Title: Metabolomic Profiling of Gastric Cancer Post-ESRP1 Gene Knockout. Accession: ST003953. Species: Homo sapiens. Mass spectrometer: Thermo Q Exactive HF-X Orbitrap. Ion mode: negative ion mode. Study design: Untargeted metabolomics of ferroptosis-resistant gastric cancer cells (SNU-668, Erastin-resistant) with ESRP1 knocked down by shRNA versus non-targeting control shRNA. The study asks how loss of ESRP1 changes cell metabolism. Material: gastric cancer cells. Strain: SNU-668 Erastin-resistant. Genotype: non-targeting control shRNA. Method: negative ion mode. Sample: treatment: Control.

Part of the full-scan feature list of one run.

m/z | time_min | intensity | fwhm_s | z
518.6049 | 7.23 | 4.8e5 | 9 | -
536.5758 | 7.23 | 4.5e5 | 9 | -
610.5090 | 7.23 | 4.1e5 | 10 | -
299.8135 | 7.23 | 4.1e5 | 10 | -
356.7837 | 7.23 | 3.9e5 | 7 | -
420.6595 | 7.23 | 3.8e5 | 13 | -
462.6440 | 7.23 | 3.7e5 | 12 | -
286.8612 | 7.23 | 3.4e5 | 7 | -
379.7805 | 7.23 | 3.2e5 | 6 | -
288.8581 | 7.23 | 3.1e5 | 11 | -
444.6728 | 7.23 | 3.0e5 | 9 | -
244.9528 | 7.23 | 3.0e5 | 6 | -
152.8827 | 7.23 | 2.8e6 | 35 | -
268.8008 | 7.23 | 2.7e6 | 32 | -
309.7966 | 7.23 | 2.1e6 | 29 | -
208.8447 | 7.23 | 1.1e6 | 27 | -
147.9620 | 7.23 | 1.0e6 | 37 | -
212.8388 | 7.23 | 8.6e5 | 31 | -
476.6207 | 7.23 | 7.7e5 | 7 | -
355.7750 | 7.23 | 6.9e5 | 24 | -
383.7287 | 7.23 | 5.8e5 | 14 | -
460.6470 | 7.23 | 5.8e5 | 11 | -
255.8322 | 7.23 | 5.7e5 | 13 | -
472.6999 | 7.23 | 5.0e5 | 8 | -
561.5979 | 7.23 | 4.9e5 | 11 | -
425.7133 | 7.23 | 4.7e5 | 18 | -
447.6785 | 7.23 | 4.5e5 | 12 | -
619.5563 | 7.23 | 4.2e5 | 12 | -
577.5721 | 7.23 | 4.2e5 | 6 | -
489.6628 | 7.23 | 4.2e5 | 12 | -
386.7146 | 7.23 | 3.8e5 | 8 | -
414.7418 | 7.23 | 3.7e5 | 16 | -
191.8544 | 7.23 | 3.5e5 | 7 | -
263.8639 | 7.23 | 3.4e5 | 10 | -
621.5537 | 7.23 | 3.3e5 | 12 | -
373.7460 | 7.23 | 3.1e5 | 21 | -
214.8795 | 7.23 | 2.9e5 | 9 | -
288.7689 | 7.24 | 8.7e5 | 26 | -
354.7863 | 7.24 | 8.5e5 | 25 | -
503.6397 | 7.24 | 6.8e5 | 12 | -
487.6658 | 7.24 | 6.2e5 | 12 | -
458.6497 | 7.24 | 5.7e5 | 12 | -
534.5789 | 7.24 | 5.4e5 | 10 | -
532.5821 | 7.24 | 4.3e5 | 7 | -
296.8004 | 7.24 | 3.7e5 | 12 | -
335.7989 | 7.24 | 3.3e5 | 11 | -
130.0500 | 7.24 | 3.0e5 | 7 | -
395.7546 | 7.24 | 2.8e5 | 2 | -
150.8857 | 7.25 | 2.9e6 | 35 | -
313.7907 | 7.25 | 1.7e6 | 30 | -
220.8707 | 7.25 | 6.9e5 | 8 | -
445.6812 | 7.25 | 6.7e5 | 24 | -
292.8064 | 7.25 | 5.4e5 | 9 | -
410.7475 | 7.25 | 4.8e5 | 27 | -
441.6869 | 7.25 | 4.6e5 | 12 | -
356.7097 | 7.25 | 4.6e5 | 7 | -
478.6178 | 7.25 | 4.5e5 | 11 | -
505.6369 | 7.25 | 4.5e5 | 10 | -
302.8349 | 7.25 | 4.0e5 | 12 | -
575.5747 | 7.25 | 3.9e5 | 10 | -
310.7773 | 7.25 | 3.8e5 | 11 | -
329.8540 | 7.25 | 3.6e5 | 5 | -
148.9692 | 7.26 | 1.8e6 | 36 | -
266.8037 | 7.26 | 1.7e6 | 29 | -
146.9305 | 7.26 | 1.3e6 | 7 | -
251.8379 | 7.26 | 1.3e6 | 28 | -
342.7331 | 7.26 | 1.1e6 | 21 | -
294.8033 | 7.26 | 6.7e5 | 11 | -
328.7561 | 7.26 | 6.1e5 | 27 | -
236.8446 | 7.26 | 5.7e5 | 13 | -
304.7429 | 7.26 | 4.8e5 | 8 | -
486.6769 | 7.26 | 4.3e5 | 12 | -
232.9077 | 7.26 | 4.2e5 | 10 | -
389.7202 | 7.26 | 4.1e5 | 13 | -
261.8667 | 7.26 | 3.8e5 | 24 | -
563.5951 | 7.26 | 3.6e5 | 20 | -
159.8779 | 7.26 | 3.1e5 | 8 | -
163.8963 | 7.27 | 2.9e6 | 11 | -
118.9297 | 7.27 | 2.9e6 | 34 | -
284.7747 | 7.27 | 2.8e6 | 29 | -
286.7718 | 7.27 | 2.2e6 | 25 | -
165.8936 | 7.27 | 1.8e6 | 40 | -
120.9267 | 7.27 | 1.0e6 | 32 | -
385.7259 | 7.27 | 9.9e5 | 13 | -
443.6841 | 7.27 | 8.7e5 | 25 | -
119.9707 | 7.27 | 7.1e5 | 21 | -
400.6913 | 7.27 | 6.6e5 | 16 | -
340.7358 | 7.27 | 6.0e5 | 12 | -
474.6235 | 7.27 | 5.9e5 | 10 | -
346.7272 | 7.27 | 4.6e5 | 14 | -
315.7876 | 7.27 | 4.5e5 | 13 | -
215.8679 | 7.27 | 4.4e5 | 8 | -
546.6322 | 7.27 | 3.5e5 | 15 | -
233.1542 | 7.27 | 3.3e5 | 3 | -
463.6526 | 7.27 | 3.2e5 | 4 | -
134.0462 | 7.27 | 2.9e5 | 14 | -
282.7776 | 7.27 | 1.7e6 | 26 | -
168.8568 | 7.27 | 1.1e6 | 14 | -
298.7514 | 7.27 | 9.9e5 | 7 | -
228.8129 | 7.27 | 7.0e5 | 21 | -
